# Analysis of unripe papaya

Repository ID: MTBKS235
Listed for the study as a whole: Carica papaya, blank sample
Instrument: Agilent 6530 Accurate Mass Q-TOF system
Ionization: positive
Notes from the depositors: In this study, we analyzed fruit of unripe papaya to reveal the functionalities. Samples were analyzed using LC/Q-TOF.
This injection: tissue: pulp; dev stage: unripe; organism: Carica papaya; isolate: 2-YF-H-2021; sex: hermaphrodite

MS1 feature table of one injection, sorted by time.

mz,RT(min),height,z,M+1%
671.550,40.34,1.3e3,-,-
163.130,40.35,2.2e3,-,-
671.468,40.35,2.1e3,-,-
663.465,40.35,1.8e3,-,-
726.615,40.36,2.0e3,-,-
670.547,40.36,2.4e3,-,-
711.491,40.36,1.8e3,1,70
122.095,40.37,1.5e3,-,-
516.422,40.37,1.4e3,-,-
239.127,40.37,3.5e3,-,-
712.584,40.38,1.9e3,-,-
391.436,40.38,1.6e3,1,33
844.680,40.39,2.2e3,-,-
628.374,40.39,1.5e3,1,57
703.209,40.41,3.5e3,-,-
712.599,40.41,1.8e3,-,-
628.385,40.41,1.3e3,-,-
704.208,40.42,3.1e3,1,48
279.157,40.42,2.8e3,-,-
540.158,40.42,2.0e3,1,25
312.358,40.43,1.4e3,-,-
163.131,40.46,2.1e3,-,-
391.435,40.47,1.5e3,-,-
672.510,40.53,1.4e3,-,-
761.576,40.53,1.4e3,-,-
628.383,40.55,1.3e3,-,-
581.381,40.55,1.5e3,-,-
405.302,40.56,1.4e3,-,-
670.553,40.58,2.2e3,-,-
449.334,40.58,2.2e3,-,-
713.522,40.58,1.4e3,-,-
340.390,40.60,2.1e3,-,-
672.510,40.62,1.7e3,-,-
312.351,40.63,1.3e3,-,-
672.518,40.64,1.4e3,-,-
172.096,40.67,1.9e3,-,-
398.230,40.68,2.1e3,-,-
698.586,40.68,1.6e3,-,-
405.297,40.69,1.7e3,-,-
639.465,40.69,1.3e3,-,-
163.130,40.70,2.8e3,-,-
672.514,40.71,1.5e3,-,-
698.577,40.75,1.6e3,-,-
569.456,40.77,2.9e3,-,-
279.159,40.81,2.3e3,-,-
670.556,40.81,2.2e3,-,-
226.179,40.83,1.7e3,-,-
279.157,40.84,2.3e3,-,-
279.227,40.84,2.0e3,-,-
761.580,40.85,1.3e3,-,-
449.337,40.87,1.5e3,-,-
369.424,40.89,2.0e3,-,-
172.096,40.89,1.7e3,-,-
518.429,40.90,2.4e3,-,-
663.457,40.90,1.9e3,-,-
226.179,40.90,1.7e3,-,-
572.462,40.93,1.3e3,-,-
355.284,40.94,1.5e3,-,-
531.439,40.96,1.3e3,-,-
659.481,40.97,1.6e3,-,-
537.356,40.97,1.3e3,-,-
628.372,40.97,1.3e3,-,-
405.300,40.97,1.6e3,-,-
124.086,40.97,1.3e3,-,-
355.281,40.98,1.6e3,-,-
448.347,40.98,2.0e3,-,-
530.437,40.99,3.3e3,-,-
712.599,40.99,1.6e3,1,55
934.635,40.99,2.0e3,-,-
740.626,41.00,1.3e3,-,-
935.642,41.01,1.3e3,-,-
637.964,41.02,1.6e3,-,-
663.459,41.02,1.6e3,-,-
155.137,41.02,1.3e3,-,-
613.177,41.03,2.3e3,-,-
122.095,41.03,1.4e3,-,-
698.583,41.04,1.5e3,-,-
726.614,41.04,1.7e3,-,-
637.463,41.05,1.7e3,-,-
340.389,41.05,1.7e3,1,31
428.382,41.06,1.3e3,-,-
448.344,41.06,1.6e3,-,-
130.052,41.07,1.3e3,-,-
759.216,41.08,1.8e3,-,-
615.951,41.08,1.6e3,-,-
698.581,41.08,1.4e3,-,-
155.134,41.10,1.4e3,-,-
684.571,41.10,1.4e3,-,-
615.452,41.11,2.3e3,-,-
628.377,41.11,1.3e3,-,-
634.530,41.12,1.4e3,-,-
668.611,41.13,1.3e3,-,-
784.579,41.15,1.6e3,-,-
616.458,41.16,1.3e3,-,-
684.565,41.19,1.4e3,-,-
149.022,41.21,2.7e3,-,-
593.940,41.21,1.8e3,-,-
537.529,41.24,1.5e3,-,-
444.393,41.24,1.8e3,-,-
670.560,41.24,1.6e3,-,-
